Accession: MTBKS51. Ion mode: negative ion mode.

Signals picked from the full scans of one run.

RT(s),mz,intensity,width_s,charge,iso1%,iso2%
43,763.813,9.3e1,3,-,-,-
43,729.871,8.6e1,3,-,-,-
43,778.801,6.4e1,3,-,-,-
43,272.954,1.1e3,4,-,-,-
43,288.933,6.9e2,5,1,24,22
43,500.915,6.8e2,4,-,-,-
43,516.893,5.9e2,4,1,49,53
43,402.914,5.6e2,4,1,33,38
43,502.915,4.9e2,3,-,-,-
43,174.954,3.9e2,5,-,-,-
43,386.937,3.8e2,4,-,-,-
43,114.986,3.6e2,6,-,-,-
43,630.873,3.1e2,3,1,61,73
43,532.870,2.7e2,4,-,-,-
43,388.936,2.0e2,4,-,-,-
43,614.893,1.9e2,3,-,-,-
43,387.938,1.8e2,4,-,-,-
43,744.855,1.8e2,3,-,-,-
43,746.853,1.8e2,3,-,-,-
43,760.830,1.6e2,3,1,65,77
43,745.854,1.5e2,3,-,-,-
43,504.912,1.4e2,3,-,-,-
43,615.898,1.4e2,3,-,-,-
43,519.888,1.3e2,3,-,-,-
43,617.892,1.2e2,3,-,-,-
43,747.838,1.2e2,3,-,-,-
43,130.972,1.1e2,3,-,-,-
43,874.809,1.0e2,3,-,-,-
43,634.866,9.8e1,3,-,-,-
43,875.814,9.5e1,3,-,-,-
43,859.836,9.4e1,3,-,-,-
43,776.811,9.3e1,3,-,-,-
43,731.866,8.4e1,2,-,-,-
43,862.826,8.0e1,3,-,-,-
43,116.986,7.2e1,5,-,-,-
43,548.848,7.2e1,3,-,-,-
43,846.851,5.3e1,2,-,-,-
43,420.893,5.2e1,4,-,-,-
43,228.970,5.1e1,3,-,-,-
44,274.955,4.0e2,4,1,22,-
44,273.959,3.9e2,4,-,-,-
44,616.894,1.9e2,3,-,-,-
44,304.912,1.7e2,3,1,14,-
44,633.866,1.3e2,3,-,-,-
44,534.875,1.2e2,4,-,-,-
44,876.811,1.1e2,3,1,76,55
44,730.879,1.1e2,3,-,-,-
44,860.831,1.1e2,3,-,-,-
44,858.830,1.1e2,3,-,-,-
44,990.799,8.5e1,3,-,-,-
44,974.807,8.2e1,3,-,-,-
44,146.959,7.8e1,5,-,-,-
44,988.789,7.5e1,3,1,95,-
44,115.988,7.0e1,5,-,-,-
44,973.817,6.6e1,3,-,-,-
44,1004.766,5.4e1,3,-,-,-
44,646.852,2.0e2,3,1,51,57
44,662.823,8.4e1,3,1,46,-
45,418.891,2.1e2,4,-,-,-
45,572.826,7.2e1,3,-,-,-
46,158.974,9.6e2,5,-,-,-
46,160.976,2.0e2,6,-,-,-
46,242.938,9.1e2,2,1,23,-
46,326.899,7.1e2,2,-,-,-
46,159.979,2.0e2,5,-,-,-
46,145.930,1.0e2,2,-,-,-
47,296.880,1.1e3,3,-,-,-
47,548.762,8.2e2,2,-,-,-
47,464.801,7.1e2,3,-,-,-
47,632.723,6.1e2,3,-,-,-
47,716.685,5.5e2,2,-,-,-
47,800.642,5.4e2,2,-,-,-
47,884.605,3.9e2,2,-,-,-
47,802.647,3.9e2,2,-,-,-
47,550.763,3.8e2,3,-,-,-
47,466.804,3.1e2,2,-,-,-
47,382.840,3.0e2,3,-,-,-
47,968.566,2.9e2,2,-,-,-
47,298.881,2.7e2,3,-,-,-
47,112.985,1.6e2,4,-,-,-
48,806.599,8.3e2,2,-,-,-
48,470.759,6.5e2,2,-,-,-
48,808.601,6.3e2,2,-,-,-
48,890.560,6.0e2,2,-,-,-
48,892.559,4.7e2,2,-,-,-
48,896.528,4.1e2,2,-,-,-
48,212.920,3.8e2,4,-,-,-
48,974.525,3.8e2,2,-,-,-
48,724.636,3.4e2,2,-,-,-
48,640.679,3.4e2,2,-,-,-
48,1142.449,2.2e2,3,-,-,-
48,1151.407,8.3e1,2,-,-,-
48,128.957,2.4e3,4,1,3,10
48,728.601,4.9e2,3,-,-,-
48,472.760,2.7e2,2,-,-,-
48,818.532,2.7e2,2,-,-,-
49,173.103,3.7e2,3,-,-,-
50,104.034,6.0e2,2,-,-,-
50,131.044,5.0e2,2,-,-,-
50,145.058,1.1e3,2,-,-,-
50,132.028,8.6e2,2,-,-,-
50,333.057,2.7e2,4,-,-,-
51,245.042,4.0e2,4,-,-,-
51,573.700,1.3e2,2,-,-,-
51,674.656,1.2e2,2,-,-,-
51,259.023,1.1e2,5,-,-,-
52,703.963,8.2e1,4,-,-,-
52,102.055,4.9e1,2,-,-,-
53,353.089,9.7e1,3,-,-,-
53,339.072,7.6e1,3,-,-,-
53,107.994,5.9e1,4,-,-,-
53,517.135,5.7e1,3,-,-,-
53,165.039,8.0e1,6,-,-,-
54,603.000,1.5e2,5,-,-,-
55,318.738,1.3e2,5,-,-,-
55,135.031,6.1e1,3,-,-,-
55,565.043,7.1e2,14,1,18,-
55,126.906,5.9e1,6,-,-,-
56,232.890,2.4e2,3,-,-,-
56,606.071,1.7e2,4,-,-,-
56,535.034,8.2e1,11,-,-,-
56,781.189,4.9e2,3,-,-,-
56,536.990,4.1e2,4,1,25,26
56,377.082,2.6e2,3,-,-,-
56,194.926,2.1e2,3,-,-,-
56,601.127,1.6e2,3,-,-,-
56,916.061,1.5e2,3,-,-,-
57,438.028,3.1e3,3,-,-,-
57,437.042,3.0e3,3,-,-,-
57,778.149,2.4e3,2,1,31,-
57,873.082,2.0e3,2,1,31,34
57,424.022,1.1e3,3,-,-,-
57,423.028,1.1e3,3,-,-,-
57,859.071,1.0e3,2,-,-,-
57,341.106,7.5e2,3,-,-,-
57,764.136,5.6e2,2,-,-,-
57,940.204,3.9e2,2,-,-,-
57,861.077,3.3e2,2,-,-,-
57,515.997,3.0e2,3,1,17,-
57,1120.266,2.9e2,2,-,-,-
57,1253.160,2.5e2,2,-,-,-
57,900.043,1.6e2,3,-,-,-
57,337.076,1.6e2,3,-,-,-
57,862.092,1.6e2,3,-,-,-
57,1296.127,1.5e2,3,-,-,-
57,877.087,1.4e2,3,-,-,-
57,845.058,1.3e2,2,-,-,-
57,179.054,1.2e2,3,-,-,-
57,342.114,1.1e2,2,-,-,-
57,942.207,1.0e2,2,-,-,-
57,926.187,9.6e1,2,-,-,-
57,323.030,7.6e1,4,-,-,-
57,683.222,6.8e1,2,-,-,-
57,259.014,6.4e1,2,-,-,-
57,911.038,2.7e3,3,1,30,36
57,897.024,9.5e2,3,-,-,-
57,372.040,5.8e2,3,-,-,-
57,899.026,3.9e2,3,-,-,-
57,1389.061,1.1e2,4,-,-,-
57,1100.150,1.0e2,4,-,-,-
57,374.043,8.5e1,2,-,-,-
57,650.025,7.6e1,5,-,-,-
57,895.063,6.7e1,3,-,-,-
57,831.056,5.2e1,3,-,-,-
58,540.049,1.5e2,4,-,-,-
58,1012.006,1.0e2,3,-,-,-
58,1373.040,5.7e1,4,-,-,-
58,586.917,5.0e1,3,-,-,-
58,1012.990,4.9e1,3,-,-,-
58,571.962,7.5e2,6,1,19,32
58,115.002,2.3e2,20,-,-,-
58,1048.974,1.3e2,4,-,-,-
58,1032.956,8.0e1,4,-,-,-
58,1034.951,4.9e1,3,-,-,-
59,952.044,6.2e1,4,-,-,-
59,133.013,2.0e2,13,-,-,-
59,745.837,5.1e1,3,-,-,-
60,707.882,1.6e2,4,-,-,-
60,232.887,1.0e2,5,-,-,-
60,603.000,7.1e1,8,-,-,-
61,232.884,1.1e2,7,-,-,-
65,611.143,5.3e1,18,-,-,-
70,344.032,9.9e1,9,-,-,-
71,358.987,8.5e1,7,-,-,-
72,306.075,3.3e2,10,1,18,-
72,571.956,5.8e1,3,-,-,-
73,359.997,8.4e1,8,-,-,-
73,565.047,1.3e2,7,-,-,-
74,142.998,6.3e1,11,-,-,-
74,401.954,5.8e1,3,-,-,-
75,643.168,9.3e1,9,-,-,-
75,358.984,6.5e1,4,-,-,-
79,424.022,9.2e2,3,1,15,-
79,423.029,8.8e2,3,-,-,-
79,883.008,2.7e2,2,1,33,44
79,358.027,2.3e2,3,-,-,-
79,557.949,8.6e1,3,-,-,-
79,897.018,6.4e1,4,-,-,-
79,297.120,6.9e1,2,-,-,-
79,897.040,5.9e1,4,-,-,-
